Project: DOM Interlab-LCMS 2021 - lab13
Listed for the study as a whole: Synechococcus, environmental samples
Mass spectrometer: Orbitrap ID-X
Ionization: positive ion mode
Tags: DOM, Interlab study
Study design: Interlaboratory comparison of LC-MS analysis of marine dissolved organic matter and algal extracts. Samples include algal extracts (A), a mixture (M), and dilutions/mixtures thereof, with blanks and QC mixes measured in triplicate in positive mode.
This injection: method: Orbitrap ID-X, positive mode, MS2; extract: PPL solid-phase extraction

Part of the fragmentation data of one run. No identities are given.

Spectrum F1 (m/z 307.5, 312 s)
230.3:10 247.4:13 247.4:8 275.4:19 276.4:9 289.4:7 289.4:7 307.4:22 307.5:100 307.5:25

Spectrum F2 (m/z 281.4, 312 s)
74.1:38 120.2:78 180.3:96 221.3:21 236.4:15 249.4:14 281.4:22 281.4:100 281.5:29 281.5:21

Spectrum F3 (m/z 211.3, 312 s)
83.1:18 91.1:17 95.1:21 105.2:18 111.2:24 147.2:34 151.2:27 165.3:100 193.3:56 211.3:22

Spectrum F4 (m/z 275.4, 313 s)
84.1:34 86.2:100 130.2:8 146.3:80 175.3:34 212.3:8 257.4:15 258.4:13 275.4:25 275.4:15

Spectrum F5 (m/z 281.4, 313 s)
74.1:64 120.2:56 121.2:77 180.3:60 181.3:100 222.3:85 222.4:49 250.4:93 264.4:52 264.4:55

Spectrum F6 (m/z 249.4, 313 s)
85.0:11 173.5:8 189.3:8 189.3:31 203.4:14 216.3:10 231.4:82 249.4:100 249.4:92 249.5:13

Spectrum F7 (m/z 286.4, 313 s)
184.3:20 198.3:18 226.3:19 254.4:13 254.4:19 286.4:15 286.4:15 286.4:13 286.5:100 286.5:46

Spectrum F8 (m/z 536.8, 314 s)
138.2:61 144.2:25 168.2:26 173.5:38 176.3:100 186.3:33 202.3:22 301.4:22 319.5:24 519.7:21

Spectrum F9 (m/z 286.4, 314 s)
184.3:10 226.3:12 227.3:12 251.3:9 251.4:9 254.4:10 254.4:13 286.4:11 286.5:100 286.5:30

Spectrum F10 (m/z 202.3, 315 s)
142.2:4 143.2:10 144.2:3 145.2:7 156.2:5 160.2:100 170.2:10 202.3:22 202.4:7

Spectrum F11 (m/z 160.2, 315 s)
114.2:5 117.2:9 119.2:4 132.2:4 132.2:11 144.2:27 145.2:30 146.9:4 160.2:100 160.3:8

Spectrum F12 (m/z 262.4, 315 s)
69.1:25 86.2:20 87.2:13 149.2:18 150.2:22 203.3:33 218.3:100 220.3:13 221.3:45 235.4:37

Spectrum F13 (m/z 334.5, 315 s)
173.5:2 182.3:3 190.3:3 234.4:2 303.4:3 316.5:10 334.5:4 334.5:11 334.5:100 334.6:6

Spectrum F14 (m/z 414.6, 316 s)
89.1:100 133.2:70 333.4:32 333.5:44 351.5:30 361.5:50 379.5:56 379.5:82 397.5:45 397.5:49

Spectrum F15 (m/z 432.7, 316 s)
87.1:5 89.1:100 133.2:74 177.3:23 221.4:5 327.5:4 371.6:4 415.7:65 416.7:11 432.7:6

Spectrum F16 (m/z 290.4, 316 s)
101.2:18 109.2:18 111.2:12 127.2:25 139.2:16 167.3:14 169.3:100 227.4:28 290.4:12 290.5:29

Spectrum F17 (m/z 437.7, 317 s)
403.5:2 405.6:2 419.6:3 419.6:2 420.5:2 420.6:4 421.6:3 437.6:3 437.6:12 437.7:100

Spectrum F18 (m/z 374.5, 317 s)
72.2:41 86.2:77 162.2:42 185.3:57 213.4:26 215.4:26 311.4:25 339.4:31 374.6:86 374.6:100

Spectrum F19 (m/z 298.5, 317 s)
135.2:8 184.3:16 198.3:7 210.4:11 263.4:10 266.4:7 280.4:22 281.4:35 298.5:100 298.5:36

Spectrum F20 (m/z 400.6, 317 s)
319.4:45 337.5:43 347.5:39 347.5:32 365.5:100 365.5:31 382.7:34 383.5:60 400.6:39 400.7:32

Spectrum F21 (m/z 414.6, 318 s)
123.2:26 159.2:21 216.3:100 335.4:31 353.5:26 363.5:30 363.5:23 381.5:57 381.5:28 399.5:24

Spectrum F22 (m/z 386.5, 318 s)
86.2:66 162.2:45 199.4:38 275.4:35 293.4:39 307.4:60 335.4:71 353.4:36 353.5:100 371.5:48

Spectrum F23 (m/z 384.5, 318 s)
289.4:47 303.4:49 321.5:47 331.4:41 349.5:100 366.5:40 367.5:68 384.5:43 384.5:78 384.6:91

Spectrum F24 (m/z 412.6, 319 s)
331.4:43 349.5:48 359.5:38 377.5:100 377.5:39 394.5:36 395.5:76 412.6:75 412.6:76 412.6:49

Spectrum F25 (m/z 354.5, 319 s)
102.2:14 294.5:19 319.4:11 336.5:13 337.5:12 354.5:12 354.5:20 354.5:100 354.6:87 354.6:20

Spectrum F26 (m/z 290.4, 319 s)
163.2:100 202.3:4 233.4:4 234.3:5 248.4:5 252.4:4 261.4:48 262.4:11 275.4:7 276.4:8

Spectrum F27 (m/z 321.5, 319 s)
108.2:12 140.2:12 182.3:25 261.4:15 289.4:27 303.4:11 304.4:14 321.5:78 321.5:100 321.5:27

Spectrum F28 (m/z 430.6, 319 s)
331.4:31 335.4:32 349.5:41 363.5:31 367.5:32 377.5:54 395.5:100 413.6:56 430.6:34 430.6:39

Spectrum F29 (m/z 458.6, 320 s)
173.5:29 363.5:38 377.5:50 395.5:33 405.5:62 405.6:43 423.5:100 423.6:59 441.6:60 458.6:42

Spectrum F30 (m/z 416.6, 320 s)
123.2:23 202.3:100 216.3:25 335.4:16 363.5:17 363.5:22 381.5:31 381.5:24 399.5:17 416.6:49
